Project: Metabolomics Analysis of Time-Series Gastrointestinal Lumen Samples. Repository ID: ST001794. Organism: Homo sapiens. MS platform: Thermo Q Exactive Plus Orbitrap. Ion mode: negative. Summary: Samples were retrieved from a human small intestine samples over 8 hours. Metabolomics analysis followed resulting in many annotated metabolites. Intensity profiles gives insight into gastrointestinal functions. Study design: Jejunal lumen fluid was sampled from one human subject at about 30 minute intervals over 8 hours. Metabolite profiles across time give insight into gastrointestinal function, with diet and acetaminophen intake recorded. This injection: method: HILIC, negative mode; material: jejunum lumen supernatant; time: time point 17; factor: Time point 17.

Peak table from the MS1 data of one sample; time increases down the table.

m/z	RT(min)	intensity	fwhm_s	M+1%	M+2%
499.251	8.45	1.9e5	3	26	-
367.138	8.45	1.4e5	3	25	33
75.007	8.45	1.0e5	3	-	-
444.171	8.45	8.1e4	3	20	-
421.175	8.45	8.8e4	3	21	-
361.090	8.46	2.4e5	3	18	31
193.034	8.46	1.1e5	4	-	-
371.118	8.46	1.0e5	3	22	-
260.124	8.46	8.0e4	3	-	-
442.229	8.47	1.8e5	5	22	-
227.064	8.47	1.0e5	3	-	-
321.082	8.47	1.7e5	3	13	-
271.090	8.49	8.2e4	2	11	-
116.927	8.49	3.8e5	2	-	-
309.108	8.49	1.2e5	4	-	-
263.106	8.50	8.0e4	3	11	-
304.150	8.50	5.7e5	3	12	2
129.018	8.50	2.3e5	10	7	-
61.987	8.50	1.8e5	11	-	-
374.156	8.50	1.6e5	5	16	-
429.198	8.51	8.1e4	3	21	-
229.936	8.51	2.7e5	26	-	-
301.151	8.51	1.9e5	3	13	-
188.940	8.51	1.8e5	18	-	-
143.950	8.51	1.2e5	18	-	-
318.166	8.51	9.1e4	3	-	-
232.931	8.52	5.1e5	26	21	-
116.927	8.52	4.5e5	4	-	-
407.117	8.52	2.8e5	2	15	-
260.957	8.52	2.4e5	3	-	-
332.145	8.52	2.3e5	2	15	-
569.293	8.52	2.1e5	3	27	8
346.161	8.52	1.1e5	3	18	-
475.104	8.52	9.6e4	2	18	-
221.902	8.52	7.6e4	15	-	-
302.135	8.52	7.5e4	6	-	-
421.112	8.52	7.5e4	4	-	-
233.929	8.53	1.4e5	26	-	-
299.918	8.53	9.0e4	16	-	-
75.007	8.54	9.7e4	5	-	-
